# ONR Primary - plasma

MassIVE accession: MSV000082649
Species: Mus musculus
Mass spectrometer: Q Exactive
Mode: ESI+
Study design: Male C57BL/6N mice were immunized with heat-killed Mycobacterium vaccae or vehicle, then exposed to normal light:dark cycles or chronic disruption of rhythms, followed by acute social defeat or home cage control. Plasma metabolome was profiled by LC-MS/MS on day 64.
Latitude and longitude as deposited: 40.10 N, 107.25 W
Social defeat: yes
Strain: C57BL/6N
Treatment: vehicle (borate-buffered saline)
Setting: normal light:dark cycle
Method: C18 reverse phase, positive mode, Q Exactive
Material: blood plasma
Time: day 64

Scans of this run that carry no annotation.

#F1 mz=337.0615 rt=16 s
337.0613 (100), 279.0558 (17), 265.0639 (3), 261.0453 (3), 247.0662 (6), 235.0653 (2), 233.0506 (5), 221.0871 (5), 221.0519 (2), 217.0558 (6), 204.0242 (27), 203.0765 (16), 189.0609 (2), 184.0941 (2), 182.0426 (1), 178.0086 (6), 176.0412 (1), 175.0452 (10), 164.0292 (4), 160.0343 (4), 146.0187 (6), 140.0681 (4), 138.0524 (7), 134.0188 (1), 132.0031 (17), 80.9480 (2), 72.0810 (2), 62.9821 (4)

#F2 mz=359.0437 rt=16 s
359.0435 (100), 341.0309 (1), 315.0540 (4), 313.0383 (2), 301.0381 (12), 287.0585 (15), 283.0273 (1), 271.0626 (2), 270.0507 (3), 269.0481 (51), 257.0481 (8), 255.0326 (8), 243.0323 (2), 226.0060 (3), 204.0242 (13), 199.9903 (19), 191.0402 (3), 189.0606 (2), 185.9592 (2), 175.0455 (1), 160.0340 (3), 146.0187 (4), 138.0525 (4), 134.0187 (5), 132.0030 (10), 112.8955 (2), 96.9216 (3), 62.9821 (8)

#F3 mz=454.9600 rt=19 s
418.9829 (50), 396.9902 (100), 331.0449 (24), 287.0541 (9), 191.0405 (5), 118.0855 (4), 96.9216 (6), 80.9479 (44), 72.1043 (4)

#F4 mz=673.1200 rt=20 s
634.5869 (2), 408.9990 (1), 381.0253 (28), 359.0426 (2), 338.0641 (3), 337.1028 (3), 337.0616 (100), 315.1154 (3), 315.0789 (69), 279.0565 (2), 255.0325 (2), 247.0649 (2), 204.0240 (9), 203.0767 (2), 199.9910 (4), 166.9042 (1), 157.9592 (2), 141.9726 (1), 138.0520 (3), 137.1554 (1), 132.0030 (2), 74.8967 (1), 66.0126 (1), 60.0315 (1)

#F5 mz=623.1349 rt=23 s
349.0552 (4), 332.0468 (5), 331.0443 (100), 306.0681 (1), 305.0647 (15), 288.0573 (2), 287.0544 (44), 269.0441 (12), 261.0755 (5), 251.0336 (2), 245.0443 (1), 243.0650 (19), 231.0650 (2), 225.0546 (18), 217.0867 (2), 201.0541 (1), 200.0224 (1), 199.0753 (4), 164.0232 (1), 125.1070 (2), 56.9652 (4)

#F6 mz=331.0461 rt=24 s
331.0485 (72), 305.0646 (32), 288.0571 (6), 287.0545 (100), 269.0439 (38), 261.0756 (15), 251.0328 (6), 243.0649 (69), 231.0652 (7), 225.0545 (61), 217.0860 (11), 213.0543 (6), 201.0542 (8), 200.0229 (6), 199.0753 (25), 199.0387 (5), 197.0595 (5), 181.0648 (9), 172.0281 (6), 164.0228 (9), 146.0127 (5), 144.0331 (8), 142.0174 (9), 130.0175 (5), 125.1071 (10), 109.9912 (7), 72.9599 (5), 56.9652 (40)

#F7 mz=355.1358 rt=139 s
355.1362 (100), 190.1221 (30), 187.2015 (6)

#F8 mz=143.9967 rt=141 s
122.0191 (63), 121.9660 (35), 120.9806 (9), 120.0237 (22), 103.9554 (4), 102.9702 (24), 97.9916 (2), 97.0075 (15), 96.9901 (2), 84.9597 (100), 62.9294 (4), 57.0197 (2), 56.9651 (2)

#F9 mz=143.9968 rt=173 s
122.0193 (81), 121.9660 (50), 120.9809 (10), 120.0237 (31), 116.9976 (2), 116.0020 (2), 103.9556 (4), 102.9703 (20), 102.0132 (2), 97.0077 (15), 84.9598 (100), 62.9294 (10), 60.9208 (2), 56.9653 (2)

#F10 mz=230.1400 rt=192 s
230.1393 (100), 148.0855 (10), 127.1659 (6), 87.9964 (7), 84.9599 (8)

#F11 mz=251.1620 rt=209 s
251.1610 (100), 201.0973 (4), 168.1438 (4), 66.0333 (3)

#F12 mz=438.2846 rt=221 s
438.2847 (100), 332.2495 (6), 274.2165 (35), 269.1046 (6), 224.0448 (6), 146.8697 (6)

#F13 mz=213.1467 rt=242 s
213.1456 (100), 149.9402 (13), 132.0447 (7), 88.0757 (7), 78.0405 (6)

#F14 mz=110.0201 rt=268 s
96.0091 (18), 90.9476 (3), 88.0049 (3), 87.0041 (100), 82.0653 (3), 81.0700 (3), 81.0388 (3), 77.9989 (11), 72.9374 (12), 67.0545 (16), 63.0528 (2)

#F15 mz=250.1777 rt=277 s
250.1773 (100), 217.7947 (6), 158.0381 (6), 133.9785 (6), 121.1009 (10), 93.0698 (12), 81.0698 (6)

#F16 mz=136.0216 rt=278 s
136.0216 (100), 107.0855 (10), 93.0699 (4), 79.0543 (8), 67.0543 (2)

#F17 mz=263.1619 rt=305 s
263.1610 (100), 149.1327 (8), 121.1010 (10), 109.1014 (6), 107.0850 (8), 95.0857 (8), 93.0698 (10), 81.0700 (5)

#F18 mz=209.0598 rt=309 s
209.0595 (100), 193.1215 (5), 135.9709 (5), 117.9594 (6), 111.0433 (5), 102.9701 (4), 84.9597 (20), 73.9197 (4)

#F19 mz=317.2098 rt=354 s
317.2086 (100), 271.2047 (12), 215.1422 (10), 155.0106 (14), 119.0851 (8), 53.9250 (5)

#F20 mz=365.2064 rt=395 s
365.2061 (100), 347.1953 (11), 253.0812 (6), 179.9339 (1), 172.0468 (3), 116.9924 (1), 77.9687 (1), 65.0042 (1), 62.9821 (10)

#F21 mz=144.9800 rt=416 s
144.9820 (3), 122.9699 (2), 121.9661 (100), 103.9555 (13), 62.9294 (17)

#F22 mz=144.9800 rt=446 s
144.9821 (3), 122.9699 (1), 121.9660 (100), 103.9554 (15), 62.9294 (20)

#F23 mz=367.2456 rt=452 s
367.2456 (100), 321.1569 (11), 303.1464 (11), 189.0063 (9), 173.0107 (15), 74.0494 (6), 67.0648 (6), 56.0488 (5), 52.0011 (6)

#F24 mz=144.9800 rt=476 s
144.9820 (3), 122.9699 (1), 121.9661 (100), 103.9555 (13), 62.9294 (18)

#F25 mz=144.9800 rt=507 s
144.9821 (3), 122.9697 (1), 121.9661 (100), 103.9555 (14), 62.9294 (17)

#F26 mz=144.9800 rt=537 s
144.9821 (3), 122.9700 (1), 121.9661 (100), 103.9555 (14), 62.9294 (20)

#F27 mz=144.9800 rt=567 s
144.9822 (3), 121.9661 (100), 103.9555 (14), 62.9294 (17)

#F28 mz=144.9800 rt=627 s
131.8436 (2), 121.9660 (100), 120.9651 (4), 103.9555 (14), 62.9294 (19)

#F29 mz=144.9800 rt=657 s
144.9819 (2), 122.9641 (2), 121.9661 (100), 120.9649 (2), 116.9141 (1), 108.1135 (1), 103.9556 (12), 62.9294 (14)

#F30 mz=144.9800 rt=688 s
144.9822 (3), 121.9661 (100), 103.9556 (13), 62.9294 (20)

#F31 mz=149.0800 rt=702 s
149.0822 (100), 141.0654 (11), 123.0544 (3), 121.0760 (3), 108.0554 (13), 108.0447 (4), 107.0602 (5), 68.0498 (7)

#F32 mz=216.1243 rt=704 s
216.1266 (100), 198.1018 (7), 175.0977 (16), 174.8702 (4), 174.1021 (6), 148.0873 (9), 134.0709 (32), 62.9168 (4)

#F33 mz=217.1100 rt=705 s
175.0976 (100), 136.0504 (26), 135.0660 (30), 52.0631 (16)
